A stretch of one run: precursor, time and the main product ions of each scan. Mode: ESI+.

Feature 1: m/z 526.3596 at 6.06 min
```text
81.0743:3
83.0127:3
89.0608:9
119.0865:11
133.0883:3
134.1043:5
135.1179:6
147.1169:21
161.1283:5
162.1379:6
175.1504:4
177.1133:6
199.0304:3
199.1708:100
200.1725:11
203.1799:40
210.1210:3
221.1308:4
285.1831:5
341.3058:12
345.2025:8
355.7392:4
385.1846:3
404.2617:3
405.2217:16
406.2356:5
463.2485:3
464.2715:3
465.2466:35
466.2421:3
481.3336:4
509.3491:4
510.3802:3
523.2869:10
524.2864:6
526.3544:21
```

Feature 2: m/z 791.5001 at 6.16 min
```text
87.0437:3
89.0599:11
121.0649:2
133.0857:16
175.0969:3
177.1128:5
227.2007:100
228.2046:14
247.2060:4
291.2339:3
595.3276:2
773.5250:3
788.5187:10
789.0203:8
789.5191:5
791.5032:10
```

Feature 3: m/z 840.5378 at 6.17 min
```text
89.0600:2
133.0851:2
227.2009:7
228.2040:3
229.2074:2
639.3603:2
836.5839:4
837.4996:5
837.5846:3
838.0031:3
838.5070:2
840.5388:100
```

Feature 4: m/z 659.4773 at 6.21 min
```text
89.0596:5
133.0857:6
177.1116:2
227.2006:100
228.2039:15
641.4464:9
642.4517:3
659.4778:15
```

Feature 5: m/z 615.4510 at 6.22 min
```text
89.0596:5
133.0860:5
177.1124:2
227.2007:100
228.2041:15
597.4210:11
598.4245:3
615.4513:12
```

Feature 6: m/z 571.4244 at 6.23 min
```text
89.0598:4
133.0860:4
177.1126:2
227.2005:100
228.2043:15
553.3946:19
554.3973:7
571.4244:13
```

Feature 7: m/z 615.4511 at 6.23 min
```text
89.0597:5
133.0862:5
177.1123:2
227.2008:100
228.2041:15
597.4218:12
598.4257:5
615.4514:12
```

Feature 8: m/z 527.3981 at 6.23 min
```text
89.0600:3
133.0861:3
177.1127:2
227.2005:100
228.2040:15
509.3683:14
510.3720:5
527.3987:4
```

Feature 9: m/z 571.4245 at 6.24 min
```text
89.0596:3
133.0860:4
177.1122:2
227.2007:100
228.2044:15
553.3948:20
554.3974:6
571.4242:12
```

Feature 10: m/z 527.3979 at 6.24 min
```text
89.0598:3
133.0859:3
227.2007:100
228.2039:15
509.3683:16
510.3714:5
527.3968:5
```

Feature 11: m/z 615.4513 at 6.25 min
```text
89.0596:5
133.0856:5
227.2007:100
228.2047:15
597.4206:11
598.4229:4
615.4516:13
```

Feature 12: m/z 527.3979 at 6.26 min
```text
89.0594:3
133.0859:3
227.2004:100
228.2040:14
509.3682:14
510.3705:4
527.3983:5
```

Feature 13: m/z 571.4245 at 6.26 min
```text
89.0594:4
133.0854:4
227.2007:100
228.2037:16
553.3947:15
554.3998:4
571.4244:8
```

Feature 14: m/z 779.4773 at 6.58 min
```text
113.0567:2
118.0827:2
133.0879:4
150.1079:2
173.1301:3
199.0948:2
201.1649:4
213.1752:2
227.2030:13
228.1763:2
228.2032:5
229.1631:3
265.1591:3
267.2177:2
286.2202:4
310.2758:2
314.1915:2
405.2645:2
423.3009:3
451.2417:2
479.2704:2
483.3324:2
535.2687:2
541.3134:3
575.0624:2
603.3634:3
640.3863:2
651.4073:2
663.3707:3
723.4010:3
775.4760:2
775.5293:7
776.5206:7
777.4177:3
777.5073:7
779.4766:100
```

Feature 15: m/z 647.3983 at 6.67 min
```text
89.0585:2
127.1447:1
131.0880:1
133.0835:2
171.1135:1
177.0956:1
186.9962:1
187.1465:2
225.2261:1
227.2030:4
228.2031:3
237.1387:1
247.1814:1
263.1906:1
273.1786:1
283.2705:1
307.2666:2
307.7122:1
325.2725:4
345.2679:2
387.2341:1
405.3003:2
410.2183:1
424.3285:1
465.3176:2
516.2860:1
525.3451:1
559.7579:1
575.3616:1
601.3977:1
628.8383:1
633.4598:2
644.4021:3
644.4530:3
645.3831:2
647.3985:100
```

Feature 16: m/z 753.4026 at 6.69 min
```text
89.0618:3
133.0847:4
149.0920:3
149.1332:4
171.1184:3
177.1113:3
311.2770:5
453.2985:5
453.3336:3
463.3368:3
511.3397:3
512.3443:3
513.3187:9
514.3230:4
571.3986:3
572.3586:3
573.3423:7
574.3831:2
631.3885:3
633.3539:8
634.3594:5
669.3550:4
691.3942:4
692.4003:4
693.3781:25
694.3800:10
695.3814:3
733.5081:2
739.5419:2
749.4704:14
750.4904:14
751.0015:3
751.4323:19
751.5054:21
751.8560:3
753.4059:100
```

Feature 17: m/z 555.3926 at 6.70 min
```text
133.0878:4
227.2009:100
228.2036:19
255.2365:4
509.3626:3
553.3392:4
555.3918:11
```

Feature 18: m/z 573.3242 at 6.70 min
```text
95.0881:2
133.0857:3
137.1312:3
151.1146:2
151.1504:2
161.1307:3
177.1164:2
203.1735:2
213.0560:3
227.1976:3
228.2034:2
229.1934:2
255.2331:5
256.2337:2
259.2390:7
306.1991:2
319.2677:2
327.1970:3
347.1290:3
348.1449:2
371.2361:2
379.2842:2
391.2822:2
443.3071:2
463.2770:2
499.3206:6
501.3157:6
502.3025:6
551.8079:2
553.4255:3
570.3668:6
570.4546:5
571.3720:5
571.4164:3
571.4702:6
573.3253:100
```

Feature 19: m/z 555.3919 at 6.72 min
```text
227.2009:100
228.2044:13
229.2074:3
255.2303:4
257.2263:3
553.3341:3
555.3920:11
```

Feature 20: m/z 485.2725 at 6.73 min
```text
85.1000:3
87.0452:2
89.0591:10
95.0765:3
123.1208:3
128.0614:3
133.0870:3
144.0775:2
145.0987:2
166.0964:3
171.0092:2
177.1106:7
185.0322:3
203.1794:2
211.2013:3
212.2099:3
247.2036:2
255.2329:78
256.2298:7
259.0771:2
286.1835:3
305.2826:2
317.2504:2
327.1776:2
351.2931:5
371.8376:3
373.2295:3
387.1402:3
405.3758:2
413.2489:26
414.2416:2
415.2582:4
466.3827:4
482.3259:2
482.4181:3
485.2742:100
```

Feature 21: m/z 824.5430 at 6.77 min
```text
255.2327:4
256.2332:2
595.3283:2
820.5919:2
821.6059:1
824.5428:100
```

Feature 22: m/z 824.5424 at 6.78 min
```text
255.2310:3
256.2359:3
595.3336:3
820.5914:1
821.5913:2
824.5432:100
```

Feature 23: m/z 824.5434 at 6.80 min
```text
255.2306:3
256.2359:2
595.3293:2
820.5920:2
821.5972:2
824.5428:100
```

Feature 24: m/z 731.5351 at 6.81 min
```text
89.0600:5
133.0859:8
177.1123:2
255.2321:100
256.2357:17
713.5051:9
714.5091:3
731.5363:29
```

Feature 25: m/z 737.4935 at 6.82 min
```text
735.4871:100
737.4944:11
```

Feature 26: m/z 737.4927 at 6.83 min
```text
735.4873:100
737.4944:11
```

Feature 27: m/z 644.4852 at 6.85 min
```text
89.0595:5
133.0861:4
255.2320:100
256.2354:18
257.2383:2
419.2258:2
625.4523:10
626.4556:4
642.4791:35
644.4843:2
```

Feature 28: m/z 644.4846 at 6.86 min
```text
89.0600:5
133.0860:5
177.1115:2
255.2321:100
256.2351:18
419.2254:2
625.4520:11
626.4564:4
642.4794:36
644.4854:4
```

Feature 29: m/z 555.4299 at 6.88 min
```text
89.0595:3
133.0866:3
255.2321:100
256.2357:18
537.4006:15
538.4044:4
555.4288:7
```

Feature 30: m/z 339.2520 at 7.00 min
```text
121.1036:9
128.0715:7
132.9570:7
171.1270:7
228.1521:7
277.2232:8
280.1349:12
282.7839:5
334.8599:7
339.2538:100
```

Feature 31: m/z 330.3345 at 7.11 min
```text
123.1202:7
155.1813:9
204.8898:8
240.1236:7
243.0272:7
269.1924:9
306.1205:14
310.3091:8
312.3204:6
330.3341:100
```

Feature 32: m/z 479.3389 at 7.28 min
```text
76.9014:19
87.0444:14
88.9970:18
89.0613:18
99.1234:16
117.0899:14
127.1549:21
133.0827:13
177.1132:29
208.0271:12
221.1552:11
263.1497:11
265.1754:11
283.1762:8
283.2633:100
284.2653:39
286.2798:13
291.1602:11
296.1857:15
305.2280:12
309.1687:11
327.2045:10
330.3083:14
367.1244:11
379.0183:20
422.0817:10
446.9664:11
```

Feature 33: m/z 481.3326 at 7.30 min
```text
80.0513:6
87.0470:11
89.0595:18
97.0688:6
102.0714:7
109.0918:4
131.0719:7
134.0855:5
142.0906:7
155.0986:4
175.0970:6
177.1104:15
199.1193:15
221.1412:4
222.1412:6
240.8741:5
272.7156:4
282.1911:5
283.2191:12
283.2628:100
284.2663:27
286.2903:4
327.2142:4
354.2166:3
377.2075:5
378.1781:3
388.7746:4
435.2095:3
441.2750:4
478.2977:4
479.3322:17
```

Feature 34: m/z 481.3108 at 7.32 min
```text
89.0596:21
95.0871:3
107.0713:3
111.0739:2
124.0848:2
131.0701:2
133.0856:26
134.0878:2
177.1091:6
199.1240:2
221.1338:5
239.2390:5
282.8234:2
283.2637:88
284.0743:2
284.2671:22
351.2031:2
353.2285:3
362.2354:4
479.3341:4
481.3087:100
```

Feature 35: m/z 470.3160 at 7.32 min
```text
85.1006:4
87.0439:5
89.0596:18
95.0872:4
97.1029:6
133.0894:11
134.0860:4
177.1130:18
180.0288:8
240.2414:4
242.2751:5
278.2122:4
283.2639:100
284.2670:14
285.2691:5
289.1599:4
333.1883:9
340.1727:4
407.3071:4
425.8218:4
439.8421:4
467.2953:9
468.3434:5
```

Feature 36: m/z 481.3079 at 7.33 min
```text
86.1035:2
87.0459:3
88.0473:2
89.0596:14
95.0888:3
109.1035:1
121.0694:2
131.0735:3
132.0770:2
133.0885:11
145.0704:1
146.0939:2
155.0957:2
166.0876:2
168.1093:2
177.1076:4
188.0941:2
188.8555:2
199.1232:4
221.2350:2
239.2339:6
283.2623:66
284.2651:18
285.2688:4
329.7350:2
374.0231:2
469.7982:2
479.3215:2
481.3092:100
```

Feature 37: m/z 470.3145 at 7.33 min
```text
85.1013:10
89.0613:8
97.1038:12
107.0695:4
135.0942:6
165.1718:5
166.0865:5
177.1037:6
187.0553:5
199.1254:9
200.0163:5
210.1143:10
221.2406:5
239.2378:10
240.2445:8
251.2031:4
254.1281:4
265.1624:5
280.2512:5
283.2643:100
284.2704:31
373.2572:4
390.3015:4
392.0053:6
397.2654:6
421.2384:6
439.8376:7
467.2611:4
470.3152:11
```

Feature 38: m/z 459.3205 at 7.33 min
```text
81.0711:2
85.1029:5
87.0423:7
89.0590:30
90.0631:2
95.0851:3
109.0982:3
113.1318:5
131.0700:4
133.0848:22
137.1344:5
139.1430:4
140.1104:3
175.0907:5
177.1108:21
195.1131:3
221.1377:2
235.0762:4
239.2365:3
253.2275:4
277.1945:4
283.2631:100
284.2675:23
299.0759:3
300.6763:4
310.3039:6
351.2036:3
353.2125:3
369.3498:2
398.2426:2
419.2278:3
421.8156:4
439.1432:2
457.2940:2
457.3295:2
```

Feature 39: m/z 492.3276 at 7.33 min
```text
81.0724:4
89.0596:13
90.0610:6
95.0867:9
123.1160:4
133.0858:12
171.1324:7
173.1376:5
175.0928:4
177.1681:6
195.1230:8
199.1745:4
200.1362:7
219.2030:5
220.2175:5
227.1973:4
239.1968:4
243.1183:5
255.2313:16
256.2404:6
283.2627:100
284.2672:20
285.2670:7
286.2296:4
351.2379:5
373.2189:4
377.2079:5
417.7490:4
427.1498:5
435.3096:7
437.2710:5
439.7682:6
441.2762:6
484.2443:4
489.1411:4
489.7971:5
```

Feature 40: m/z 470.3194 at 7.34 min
```text
83.0865:3
89.0608:17
111.1131:3
133.0854:11
153.0832:4
157.0884:3
173.1320:3
177.1089:7
204.9342:3
239.2260:4
249.2465:3
283.1261:3
283.1685:3
283.2189:4
283.2624:100
284.2683:22
285.2064:4
285.2725:5
289.2858:3
307.2272:6
353.3167:3
367.7127:3
377.2093:3
397.2803:6
422.3352:4
438.6588:5
457.6727:3
467.2957:4
468.2228:3
468.3197:5
```

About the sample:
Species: Homo sapiens
Instrument: maXis impact HD
Material: stool (fecal swab)
Method: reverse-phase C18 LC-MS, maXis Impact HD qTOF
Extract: 90% ethanol-water
Dataset: American Gut Phase 1 - Metabolomics
MassIVE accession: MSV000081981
